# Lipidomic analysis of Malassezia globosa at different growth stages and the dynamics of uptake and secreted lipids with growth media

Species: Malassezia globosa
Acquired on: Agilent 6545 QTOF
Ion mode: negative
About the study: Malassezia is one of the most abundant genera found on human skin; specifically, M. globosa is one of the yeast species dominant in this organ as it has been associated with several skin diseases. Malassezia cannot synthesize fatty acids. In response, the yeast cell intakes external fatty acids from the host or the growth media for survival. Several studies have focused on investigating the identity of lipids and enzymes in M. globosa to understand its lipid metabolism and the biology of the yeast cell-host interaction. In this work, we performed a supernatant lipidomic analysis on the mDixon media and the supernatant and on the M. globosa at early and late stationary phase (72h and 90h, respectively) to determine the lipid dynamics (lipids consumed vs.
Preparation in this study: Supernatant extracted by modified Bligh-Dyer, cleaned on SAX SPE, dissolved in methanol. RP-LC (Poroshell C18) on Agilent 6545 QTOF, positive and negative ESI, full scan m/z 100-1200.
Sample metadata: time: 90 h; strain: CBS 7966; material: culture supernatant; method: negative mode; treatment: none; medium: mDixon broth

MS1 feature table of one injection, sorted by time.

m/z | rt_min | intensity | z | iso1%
410.313 | 1.25 | 1.3e3 | - | -
817.407 | 1.25 | 1.2e3 | - | -
1328.283 | 1.25 | 1.1e3 | 1 | 54
809.386 | 1.25 | 1.7e3 | - | -
809.546 | 1.25 | 1.5e3 | - | -
809.446 | 1.25 | 1.4e3 | - | -
404.381 | 1.25 | 1.4e3 | - | -
527.286 | 1.25 | 1.3e3 | - | -
507.206 | 1.25 | 1.1e3 | - | -
479.284 | 1.26 | 2.6e3 | - | -
1262.807 | 1.26 | 1.9e3 | 1 | 53
824.561 | 1.26 | 1.2e3 | - | -
221.155 | 1.26 | 1.1e3 | - | -
879.490 | 1.26 | 1.1e3 | - | -
596.297 | 1.26 | 1.0e3 | - | -
1253.824 | 1.26 | 1.0e3 | 1 | 87
858.581 | 1.26 | 2.5e3 | - | -
523.290 | 1.26 | 2.4e3 | - | -
877.491 | 1.26 | 2.3e3 | - | -
494.300 | 1.26 | 1.4e3 | - | -
493.300 | 1.26 | 1.4e3 | - | -
478.285 | 1.26 | 1.3e3 | - | -
541.281 | 1.26 | 1.1e3 | - | -
870.611 | 1.26 | 1.1e3 | 1 | 58
1230.847 | 1.26 | 1.1e3 | - | -
504.299 | 1.26 | 9.9e2 | - | -
747.489 | 1.27 | 3.1e3 | 1 | 51
537.291 | 1.27 | 3.1e3 | - | -
450.293 | 1.27 | 2.5e3 | - | -
912.588 | 1.27 | 2.2e3 | 1 | 62
239.166 | 1.27 | 2.1e3 | - | -
594.298 | 1.27 | 1.6e3 | - | -
487.266 | 1.27 | 1.5e3 | 1 | 41
236.106 | 1.27 | 1.1e3 | - | -
817.458 | 1.27 | 1.1e3 | - | -
898.609 | 1.27 | 3.1e3 | 1 | 60
982.991 | 1.27 | 1.8e3 | - | -
912.583 | 1.27 | 1.7e3 | 1 | 79
568.292 | 1.27 | 1.5e3 | - | -
939.634 | 1.27 | 1.4e3 | - | -
548.292 | 1.27 | 1.2e3 | - | -
814.556 | 1.27 | 1.1e3 | - | -
521.294 | 1.28 | 2.7e3 | - | -
326.189 | 1.28 | 2.0e3 | - | -
104.997 | 1.28 | 1.5e3 | - | -
570.296 | 1.28 | 1.4e3 | - | -
574.271 | 1.28 | 1.3e3 | - | -
549.289 | 1.28 | 1.3e3 | - | -
340.205 | 1.28 | 1.3e3 | - | -
542.295 | 1.28 | 1.2e3 | - | -
544.294 | 1.28 | 1.1e3 | - | -
558.291 | 1.28 | 1.1e3 | - | -
490.319 | 1.28 | 2.6e3 | - | -
522.299 | 1.28 | 2.0e3 | - | -
204.018 | 1.28 | 1.9e3 | - | -
521.310 | 1.28 | 1.4e3 | - | -
576.200 | 1.28 | 1.4e3 | - | -
892.579 | 1.28 | 1.4e3 | - | -
566.296 | 1.28 | 1.4e3 | - | -
928.596 | 1.28 | 1.0e3 | 1 | 94
133.009 | 1.29 | 2.9e3 | - | -
265.149 | 1.29 | 2.6e3 | 1 | 26
925.618 | 1.29 | 2.4e3 | 1 | 66
1318.875 | 1.29 | 2.4e3 | 1 | 65
574.201 | 1.29 | 2.0e3 | - | -
616.318 | 1.29 | 1.9e3 | - | -
907.606 | 1.29 | 1.8e3 | 1 | 52
975.594 | 1.29 | 1.8e3 | 1 | 64
309.175 | 1.29 | 1.7e3 | - | -
312.173 | 1.29 | 1.4e3 | - | -
967.628 | 1.29 | 1.4e3 | 1 | 84
928.603 | 1.29 | 1.2e3 | 1 | 79
503.304 | 1.29 | 1.2e3 | - | -
177.017 | 1.29 | 1.0e3 | - | -
562.303 | 1.29 | 1.0e3 | - | -
770.489 | 1.29 | 1.0e3 | 1 | 74
205.014 | 1.30 | 3.1e3 | - | -
131.014 | 1.30 | 2.7e3 | - | -
139.007 | 1.30 | 2.5e3 | - | -
591.309 | 1.30 | 2.3e3 | - | -
910.587 | 1.30 | 2.2e3 | 1 | 57
130.017 | 1.30 | 2.1e3 | - | -
502.300 | 1.30 | 2.0e3 | - | -
592.310 | 1.30 | 1.7e3 | - | -
203.016 | 1.30 | 1.7e3 | - | -
576.227 | 1.30 | 1.5e3 | 1 | 39
564.314 | 1.30 | 1.4e3 | - | -
130.996 | 1.30 | 1.2e3 | - | -
589.319 | 1.30 | 1.1e3 | - | -
314.242 | 1.30 | 1.1e3 | - | -
742.455 | 1.30 | 1.1e3 | - | -
561.309 | 1.30 | 1.0e3 | - | -
788.480 | 1.31 | 2.6e3 | 1 | 41
817.516 | 1.31 | 1.5e3 | - | -
337.206 | 1.31 | 2.0e3 | - | -
803.499 | 1.31 | 1.5e3 | - | -
561.392 | 1.31 | 1.4e3 | - | -
492.259 | 1.31 | 1.1e3 | - | -
337.239 | 1.32 | 1.7e3 | - | -
311.224 | 1.33 | 2.6e3 | - | -
169.834 | 1.33 | 1.1e3 | - | -
313.239 | 1.34 | 3.1e3 | - | -
287.224 | 1.35 | 1.6e3 | - | -
553.314 | 1.35 | 1.3e3 | - | -
447.313 | 1.36 | 1.8e3 | - | -
840.600 | 1.37 | 2.8e3 | 1 | 76
532.238 | 1.37 | 1.3e3 | - | -
545.328 | 1.37 | 1.0e3 | - | -
354.230 | 1.37 | 9.9e2 | - | -
758.504 | 1.37 | 2.8e3 | 1 | 54
239.129 | 1.37 | 2.3e3 | - | -
213.150 | 1.37 | 1.5e3 | - | -
572.327 | 1.37 | 1.5e3 | - | -
909.622 | 1.37 | 1.2e3 | 1 | 72
544.338 | 1.37 | 1.0e3 | - | -
758.508 | 1.38 | 2.9e3 | 1 | 53
744.490 | 1.38 | 2.3e3 | 1 | 67
772.521 | 1.38 | 2.1e3 | 1 | 44
475.324 | 1.38 | 1.7e3 | - | -
873.619 | 1.38 | 1.5e3 | 1 | 77
530.212 | 1.38 | 1.5e3 | 1 | 34
500.301 | 1.38 | 1.1e3 | - | -
468.290 | 1.38 | 1.9e3 | 1 | 38
518.312 | 1.38 | 1.1e3 | - | -
519.331 | 1.39 | 2.2e3 | - | -
548.319 | 1.39 | 2.1e3 | 1 | 58
195.139 | 1.39 | 1.7e3 | - | -
925.657 | 1.40 | 1.3e3 | - | -
517.291 | 1.40 | 1.1e3 | - | -
313.139 | 1.40 | 1.5e3 | - | -
154.063 | 1.40 | 1.0e3 | - | -
463.307 | 1.40 | 1.0e3 | - | -
479.301 | 1.41 | 1.3e3 | - | -
337.239 | 1.41 | 1.2e3 | - | -
493.318 | 1.41 | 1.1e3 | - | -
435.293 | 1.41 | 3.0e3 | 1 | 40
799.574 | 1.41 | 1.2e3 | 1 | 52
449.292 | 1.42 | 1.5e3 | - | -
106.041 | 1.42 | 1.1e3 | - | -
463.272 | 1.42 | 1.8e3 | - | -
497.348 | 1.44 | 1.3e3 | - | -
490.355 | 1.45 | 1.3e3 | - | -
433.275 | 1.45 | 1.0e3 | - | -
119.025 | 1.46 | 1.2e3 | - | -
509.277 | 1.46 | 1.2e3 | 1 | 42
329.234 | 1.46 | 1.1e3 | - | -
426.267 | 1.46 | 1.5e3 | - | -
140.025 | 1.47 | 1.1e3 | - | -
241.182 | 1.47 | 1.0e3 | - | -
146.965 | 1.50 | 1.1e3 | - | -
363.255 | 1.50 | 1.0e3 | - | -
109.041 | 1.51 | 2.0e3 | - | -
114.936 | 1.51 | 1.1e3 | - | -
854.580 | 1.51 | 1.4e3 | 1 | 44
122.036 | 1.52 | 1.0e3 | - | -
350.126 | 1.52 | 1.2e3 | - | -
174.828 | 1.53 | 1.4e3 | - | -
157.015 | 1.53 | 1.2e3 | - | -
194.083 | 1.53 | 1.2e3 | - | -
115.921 | 1.53 | 1.0e3 | - | -
132.020 | 1.53 | 1.0e3 | - | -
127.113 | 1.54 | 2.2e3 | - | -
213.150 | 1.54 | 2.0e3 | - | -
266.169 | 1.54 | 1.8e3 | - | -
421.228 | 1.54 | 1.8e3 | 1 | 39
606.329 | 1.54 | 1.8e3 | 1 | 41
985.675 | 1.54 | 1.6e3 | 1 | 55
775.484 | 1.54 | 1.6e3 | 1 | 50
528.312 | 1.54 | 1.2e3 | - | -
909.514 | 1.54 | 1.1e3 | - | -
553.288 | 1.54 | 1.0e3 | - | -
897.556 | 1.55 | 3.1e3 | 1 | 54
134.037 | 1.55 | 2.6e3 | - | -
747.453 | 1.55 | 2.4e3 | 1 | 33
843.564 | 1.55 | 2.3e3 | - | -
1186.150 | 1.55 | 2.2e3 | 1 | 45
761.471 | 1.55 | 1.9e3 | 1 | 57
550.281 | 1.55 | 1.7e3 | - | -
520.292 | 1.55 | 1.5e3 | - | -
745.440 | 1.55 | 1.3e3 | 1 | 69
363.046 | 1.55 | 1.3e3 | - | -
121.029 | 1.55 | 1.3e3 | - | -
804.512 | 1.55 | 1.1e3 | - | -
818.527 | 1.55 | 1.1e3 | - | -
309.175 | 1.55 | 1.1e3 | - | -
520.253 | 1.55 | 9.9e2 | - | -
555.330 | 1.55 | 3.0e3 | 1 | 41
293.179 | 1.55 | 2.8e3 | 1 | 19
478.287 | 1.55 | 1.7e3 | - | -
503.265 | 1.55 | 1.6e3 | 1 | 34
950.599 | 1.55 | 1.5e3 | 1 | 44
769.492 | 1.55 | 1.3e3 | 1 | 58
233.155 | 1.55 | 1.1e3 | - | -
749.523 | 1.55 | 1.0e3 | - | -
523.292 | 1.56 | 2.4e3 | - | -
297.154 | 1.56 | 1.8e3 | - | -
551.284 | 1.56 | 1.4e3 | - | -
896.557 | 1.56 | 1.2e3 | - | -
147.008 | 1.56 | 1.1e3 | - | -
533.174 | 1.56 | 1.1e3 | - | -
